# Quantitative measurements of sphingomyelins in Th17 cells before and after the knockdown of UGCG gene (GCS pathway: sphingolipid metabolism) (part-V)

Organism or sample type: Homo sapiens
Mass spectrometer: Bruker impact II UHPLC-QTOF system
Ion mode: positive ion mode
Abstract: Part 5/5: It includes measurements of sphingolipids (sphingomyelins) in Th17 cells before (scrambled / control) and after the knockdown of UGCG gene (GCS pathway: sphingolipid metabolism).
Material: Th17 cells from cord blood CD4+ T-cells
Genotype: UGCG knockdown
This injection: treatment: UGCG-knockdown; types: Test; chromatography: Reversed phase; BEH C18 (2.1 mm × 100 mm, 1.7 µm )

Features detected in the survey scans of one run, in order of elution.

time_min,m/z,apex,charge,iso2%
10.66,491.306,7.4e2,-,-
10.67,234.915,1.4e3,-,-
10.67,532.380,1.2e3,-,-
10.68,541.446,8.0e2,-,-
10.71,512.412,2.5e3,-,-
10.71,325.318,8.7e2,-,-
10.72,360.359,1.5e3,-,-
10.72,337.041,8.2e2,-,-
10.72,347.312,7.4e2,-,-
10.78,408.365,1.2e3,-,-
10.78,382.039,9.6e2,-,-
10.78,288.217,8.5e2,-,-
10.79,985.846,2.2e3,1,23
10.80,964.917,1.3e3,1,-
10.82,637.464,8.8e2,-,-
10.84,597.138,7.5e2,-,-
10.85,347.312,7.4e2,-,-
10.88,458.315,8.7e2,-,-
10.89,434.381,7.4e2,-,-
10.89,397.307,7.4e2,-,-
10.95,521.325,9.8e2,-,-
10.98,380.334,1.2e3,-,-
10.98,266.922,7.7e2,-,-
11.00,510.294,9.8e2,-,-
11.00,720.584,8.1e2,-,-
11.00,333.279,1.1e3,-,-
11.01,289.254,8.0e2,-,-
11.02,854.577,9.4e2,-,-
11.02,736.570,8.6e2,-,-
11.02,419.312,8.4e2,-,-
11.04,813.443,9.1e2,-,-
11.11,266.958,7.8e2,-,-
11.13,848.509,8.2e2,-,-
11.14,245.900,7.9e2,-,-
11.18,297.238,7.8e2,-,-
11.25,346.152,1.0e3,-,-
11.27,288.024,7.4e2,-,-
11.27,446.374,9.2e2,-,-
11.28,226.103,8.4e2,-,-
11.32,498.897,9.4e2,-,-
11.32,289.057,8.0e2,-,-
11.34,332.295,1.2e3,-,-
11.37,1013.876,8.3e2,1,-
11.39,328.204,7.4e2,-,-
11.40,246.874,8.8e2,-,-
11.40,342.369,8.8e2,-,-
11.41,611.153,7.6e2,-,-
11.46,812.441,1.4e3,-,-
11.46,596.219,7.4e2,-,-
11.47,289.254,8.5e2,-,-
11.47,387.229,9.4e2,-,-
11.47,288.216,8.7e2,-,-
11.47,371.235,7.4e2,-,-
11.49,616.457,7.4e2,-,-
11.53,708.486,7.7e2,-,-
11.53,804.484,7.6e2,-,-
11.54,716.432,7.6e2,-,-
11.57,569.495,7.6e2,-,-
11.58,330.103,1.5e3,-,-
11.58,308.951,8.4e2,-,-
11.61,284.292,9.3e2,-,-
11.62,692.486,8.2e2,-,-
11.64,266.958,7.4e2,-,-
11.65,474.320,8.4e2,-,-
11.67,275.255,1.0e3,-,-
11.74,760.458,8.0e2,-,-
11.76,549.413,8.9e2,-,-
11.79,547.399,8.7e2,-,-
11.80,736.570,7.9e2,-,-
11.81,725.516,7.7e2,-,-
11.81,535.331,7.3e2,-,-
11.85,212.894,4.6e3,-,-
11.85,341.839,1.9e3,-,-
11.86,790.584,8.6e2,-,-
11.87,224.888,1.7e3,-,-
11.87,280.159,7.4e2,-,-
11.89,293.014,8.4e2,-,-
11.90,393.889,8.1e2,-,-
11.96,332.101,8.4e2,-,-
11.96,623.450,7.3e2,-,-
11.98,880.427,1.1e3,-,-
11.99,761.581,9.3e2,-,-
12.01,245.900,7.7e2,-,-
12.02,736.571,7.5e2,-,-
12.03,317.301,7.4e2,-,-
12.06,571.425,9.0e2,-,-
12.06,291.053,7.4e2,-,-
12.07,259.912,8.0e2,-,-
12.08,288.218,8.5e2,-,-
12.09,805.110,7.8e2,-,-
12.10,322.844,1.2e3,-,-
12.11,215.122,8.7e2,-,-
12.11,611.190,1.1e3,-,-
12.12,397.307,8.3e2,-,-
12.16,323.985,7.3e2,-,-
12.17,291.053,7.4e2,-,-
12.18,371.313,8.6e2,-,-
12.18,686.434,8.3e2,-,-
12.19,513.319,7.8e2,-,-
12.21,288.216,8.2e2,-,-
12.22,502.370,1.3e3,-,-
12.22,268.957,7.8e2,-,-
12.22,317.302,7.6e2,-,-
12.29,725.515,7.6e2,-,-
12.30,541.446,7.4e2,-,-
12.30,289.036,7.4e2,-,-
12.34,736.569,7.4e2,-,-
12.36,811.555,7.4e2,-,-
12.38,243.883,7.6e2,-,-
12.39,262.103,7.9e2,-,-
12.41,232.893,7.4e2,-,-
12.42,394.349,1.4e3,-,-
12.42,333.279,7.3e2,-,-
12.44,279.091,2.0e3,-,-
12.47,580.417,9.6e2,-,-
12.47,238.083,7.7e2,-,-
12.49,451.219,8.3e2,-,-
12.50,363.073,1.0e3,-,-
12.53,475.315,8.4e2,-,-
12.56,192.885,1.4e3,-,-
12.58,444.329,8.5e2,-,-
12.60,344.331,1.3e3,-,-
12.60,878.130,8.2e2,-,-
12.61,419.312,8.1e2,-,-
12.62,371.255,1.0e3,-,-
12.62,227.156,7.7e2,-,-
12.65,215.122,7.9e2,-,-
12.66,297.238,7.4e2,-,-
12.70,896.401,1.6e3,-,-
12.74,246.874,8.4e2,-,-
12.75,611.190,1.1e3,-,-
12.75,245.900,8.5e2,-,-
12.76,553.365,7.7e2,-,-
12.81,829.417,8.0e2,-,-
12.82,225.205,1.6e3,-,-
12.82,485.298,7.6e2,-,-
12.84,736.571,7.3e2,-,-
12.88,549.412,8.9e2,-,-
12.89,587.362,7.4e2,-,-
12.90,535.331,8.3e2,-,-
12.93,357.297,8.2e2,-,-
12.94,347.312,8.9e2,-,-
12.94,466.248,7.6e2,-,-
12.97,852.795,9.1e2,-,-
12.99,397.307,7.3e2,-,-
13.01,331.265,2.5e3,-,-
13.01,828.414,1.2e3,-,-
13.05,396.823,7.5e2,-,-
13.06,422.211,1.6e3,-,-
13.07,243.902,9.3e2,-,-
13.10,371.236,8.0e2,-,-
13.13,515.408,7.4e2,-,-
13.14,319.281,1.2e3,-,-
13.14,284.328,8.9e2,-,-
13.18,194.883,1.6e3,-,-
13.18,451.218,7.8e2,-,-
13.19,736.570,9.5e2,-,-
13.22,216.016,7.7e2,-,-
13.25,399.322,9.0e2,-,-
13.27,413.304,8.3e2,-,-
13.28,375.343,1.1e3,-,-
13.29,283.172,9.0e2,-,-
13.29,453.193,8.2e2,-,-
13.29,596.218,8.0e2,-,-
13.29,243.883,7.7e2,-,-
13.30,345.835,1.3e3,-,-
13.34,880.127,7.5e2,-,-
13.36,451.219,8.6e2,-,-
13.36,271.931,7.4e2,-,-
13.38,518.230,9.3e2,-,-
13.38,761.578,8.7e2,-,-
13.38,328.381,7.7e2,-,-
13.40,910.451,7.3e2,-,-
13.40,242.878,1.5e3,-,-
13.43,659.478,8.5e2,-,-
13.47,287.021,2.9e3,-,-
13.48,744.450,8.2e2,-,-
13.51,587.864,7.5e2,-,-
13.51,429.278,1.1e3,-,-
13.52,273.006,1.6e3,-,-
13.53,483.378,7.6e2,-,-
13.54,424.210,8.6e2,-,-
13.54,221.860,7.7e2,-,-
13.56,591.425,9.0e2,-,-
13.56,449.859,7.5e2,-,-
13.56,371.236,7.5e2,-,-
13.62,352.243,8.4e2,-,-
13.64,210.896,2.8e3,-,-
13.64,451.219,9.0e2,-,-
13.64,447.343,7.3e2,-,-
13.65,268.920,7.8e2,-,-
13.67,357.345,7.9e2,-,-
13.68,233.888,1.1e3,-,-
13.68,761.582,8.5e2,-,-
13.69,360.292,1.4e3,-,-
13.69,347.312,7.5e2,-,-
13.70,259.913,8.0e2,-,-
13.72,343.837,2.4e3,-,-
13.72,557.344,7.4e2,-,-
13.73,508.295,1.3e3,-,-
